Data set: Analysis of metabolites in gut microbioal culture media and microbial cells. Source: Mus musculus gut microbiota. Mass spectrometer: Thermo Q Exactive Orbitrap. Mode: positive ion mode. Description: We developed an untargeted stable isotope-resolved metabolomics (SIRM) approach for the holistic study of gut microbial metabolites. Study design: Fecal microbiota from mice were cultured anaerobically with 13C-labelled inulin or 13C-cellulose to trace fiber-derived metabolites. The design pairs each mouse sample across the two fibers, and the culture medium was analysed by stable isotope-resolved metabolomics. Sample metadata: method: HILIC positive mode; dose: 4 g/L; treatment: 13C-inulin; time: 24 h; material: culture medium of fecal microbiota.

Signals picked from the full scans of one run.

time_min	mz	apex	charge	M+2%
1.01	127.087	2.6e6	-	-
1.01	154.097	1.2e6	-	-
1.01	130.050	1.2e6	-	-
1.01	141.102	1.1e6	-	-
1.01	116.071	1.0e6	-	-
1.01	166.097	9.9e5	-	-
1.01	115.087	8.8e5	-	-
1.01	124.087	8.8e5	-	-
1.01	143.081	8.2e5	-	-
1.03	157.133	7.4e6	-	-
1.03	173.201	5.4e6	-	-
1.03	74.096	4.1e6	-	-
1.03	88.076	3.4e6	-	-
1.03	70.066	2.0e6	-	-
1.03	235.118	1.1e6	-	-
1.03	86.097	1.1e6	-	-
1.03	125.107	9.9e5	-	-
1.03	112.076	8.7e5	-	-
1.03	73.085	8.7e5	-	-
1.03	130.086	8.6e5	-	-
1.05	158.117	1.1e6	-	-
1.10	89.108	2.7e6	1	-
1.10	138.091	1.5e6	1	-
1.12	145.170	5.3e6	1	4
1.12	146.165	2.2e6	1	-
1.12	148.172	8.9e5	-	-
1.12	117.139	8.8e5	-	-
1.15	141.113	1.1e6	-	-
1.15	140.082	9.8e5	-	-
1.20	128.953	4.0e6	-	-
1.20	144.927	9.8e5	-	-
1.35	111.092	8.1e5	-	-
1.58	114.092	8.7e5	-	-
1.59	122.097	9.1e5	1	-
1.62	171.113	1.3e6	1	-
1.88	576.498	1.3e6	1	-
1.88	578.514	8.5e5	1	-
1.91	576.465	1.7e6	1	-
1.91	590.481	8.2e5	-	-
1.98	344.316	5.4e6	1	-
1.98	372.293	1.9e6	1	-
1.98	316.230	1.5e6	-	-
1.98	461.362	1.3e6	1	-
1.98	344.262	1.1e6	-	-
1.98	370.277	1.0e6	-	-
1.98	459.346	1.0e6	-	-
2.00	279.232	4.5e6	1	-
2.00	253.216	4.4e6	1	-
2.00	288.199	4.2e6	1	-
2.00	283.262	3.9e6	1	-
2.00	285.242	2.9e6	1	-
2.00	302.214	2.0e6	1	-
2.00	263.237	2.0e6	1	-
2.00	313.273	1.9e6	-	-
2.00	288.253	1.8e6	-	-
2.00	330.246	1.5e6	-	-
2.00	302.268	1.3e6	-	-
2.00	253.252	1.3e6	-	-
2.00	281.259	1.2e6	-	-
2.00	655.524	1.2e6	1	-
2.00	332.188	1.1e6	-	-
2.00	267.232	1.1e6	-	-
2.00	293.174	9.9e5	-	-
2.00	318.300	9.7e5	-	-
2.00	567.296	9.4e5	-	-
2.00	319.226	8.9e5	-	-
2.00	235.205	8.8e5	-	-
2.00	300.293	8.6e5	-	-
2.00	328.324	8.5e5	-	-
2.00	297.283	8.5e5	-	-
2.00	312.301	8.5e5	-	-
2.03	246.152	6.2e6	1	-
2.03	274.183	5.3e6	-	-
2.03	297.242	4.4e6	1	-
2.03	255.231	2.3e6	1	-
2.03	556.529	1.6e6	-	-
2.03	317.268	1.5e6	-	-
2.03	466.175	1.5e6	1	-
2.03	285.273	1.5e6	-	-
2.03	301.216	1.4e6	-	-
2.03	277.216	1.3e6	-	-
2.03	290.142	1.3e6	-	-
2.03	672.548	1.2e6	-	-
2.03	318.173	1.2e6	-	-
2.03	269.211	1.1e6	-	-
2.03	570.545	1.1e6	-	-
2.03	580.609	1.1e6	-	-
2.03	581.613	1.0e6	-	-
2.03	311.221	1.0e6	-	-
2.03	303.231	9.5e5	-	-
2.03	298.286	9.2e5	-	-
2.03	167.034	9.0e5	-	-
2.03	330.263	8.8e5	-	-
2.03	334.294	8.5e5	-	-
2.03	321.242	8.2e5	-	-
2.05	654.331	6.0e6	1	-
2.05	327.191	5.8e6	1	-
2.05	538.143	3.6e6	1	34
2.05	295.226	2.2e6	1	-
2.05	637.304	2.1e6	1	-
2.05	703.590	2.0e6	-	-
2.05	313.237	1.7e6	1	-
2.05	232.136	1.5e6	-	-
2.05	347.233	1.4e6	-	-
2.05	521.117	1.3e6	1	-
2.05	626.212	1.2e6	1	-
2.05	293.211	1.2e6	-	-
2.05	682.362	1.2e6	1	-
2.05	447.099	9.6e5	-	-
2.05	450.356	9.6e5	-	-
2.05	317.211	8.8e5	-	-
2.05	670.541	8.1e5	-	-
2.07	689.574	4.4e6	1	79
2.07	66.464	4.0e6	-	-
2.07	663.452	3.3e6	1	-
2.07	255.159	3.0e6	-	-
2.07	685.560	2.9e6	-	-
2.07	586.177	2.6e6	1	-
2.07	371.101	1.9e6	1	-
2.07	67.798	1.9e6	-	-
2.07	673.551	1.9e6	-	-
2.07	676.561	1.7e6	-	-
2.07	513.160	1.6e6	-	-
2.07	384.213	1.6e6	-	-
2.07	406.294	1.5e6	-	-
2.07	66.575	1.4e6	-	-
2.07	679.571	1.3e6	-	-
2.07	417.085	1.2e6	-	-
2.07	671.544	1.2e6	-	-
2.07	463.130	1.2e6	-	-
2.07	681.547	1.2e6	-	-
2.07	315.252	1.2e6	-	-
2.07	552.193	1.1e6	1	-
2.07	464.126	9.7e5	-	-
2.07	512.286	9.6e5	-	-
2.07	462.146	9.3e5	-	-
2.07	389.268	9.2e5	-	-
2.07	225.043	9.0e5	-	-
2.07	167.055	8.6e5	-	-
2.07	526.431	8.6e5	-	-
2.10	297.082	3.7e6	-	-
2.10	281.051	2.8e6	-	-
2.10	261.123	2.5e6	-	-
2.10	410.228	2.4e6	-	-
2.10	331.297	2.3e6	-	-
2.10	299.061	1.9e6	-	-
2.10	149.045	1.9e6	-	-
2.10	272.185	1.6e6	-	-
2.10	315.302	1.4e6	-	-
2.10	333.313	9.8e5	-	-
2.10	295.276	9.7e5	-	-
2.10	300.198	9.6e5	-	-
2.10	218.121	8.8e5	-	-
2.12	408.310	7.8e6	1	-
2.12	672.198	3.8e6	1	38
2.12	687.567	3.8e6	-	-
2.12	272.131	3.5e6	1	-
2.12	207.178	3.1e6	-	-
2.12	688.570	3.1e6	-	-
2.12	686.564	2.9e6	-	-
2.12	313.287	2.7e6	-	-
2.12	758.220	2.6e6	1	51
2.12	692.583	2.6e6	-	-
2.12	430.243	2.5e6	-	-
2.12	216.159	2.4e6	-	-
2.12	675.558	2.1e6	-	-
2.12	707.602	2.0e6	1	71
2.12	436.341	1.9e6	-	-
2.12	684.557	1.9e6	-	-
2.12	250.143	1.9e6	-	-
2.12	683.554	1.8e6	-	-
2.12	704.594	1.7e6	-	-
2.12	674.554	1.7e6	-	-
2.12	389.111	1.6e6	-	-
2.12	351.323	1.6e6	-	-
2.12	702.586	1.6e6	-	-
2.12	291.173	1.5e6	-	-
2.12	214.144	1.4e6	-	-
2.12	283.030	1.4e6	-	-
2.12	248.132	1.4e6	-	-
2.12	384.771	1.3e6	-	-
2.12	680.479	1.3e6	1	-
2.12	371.211	1.2e6	-	-
2.12	394.366	1.2e6	-	-
2.12	482.404	1.1e6	-	-
2.12	341.017	1.1e6	-	-
2.12	438.378	1.1e6	-	-
2.12	312.283	1.1e6	-	-
2.12	224.185	1.0e6	-	-
2.12	332.119	9.7e5	-	-
2.12	76.022	8.6e5	-	-
2.12	315.092	8.6e5	-	-
2.14	376.259	6.7e6	1	-
2.14	366.334	6.1e6	-	-
2.14	373.273	5.3e6	1	-
2.14	376.223	4.9e6	1	-
2.14	512.158	4.2e6	-	-
2.14	225.189	3.6e6	-	-
2.14	591.317	3.3e6	1	-
2.14	385.218	3.1e6	-	-
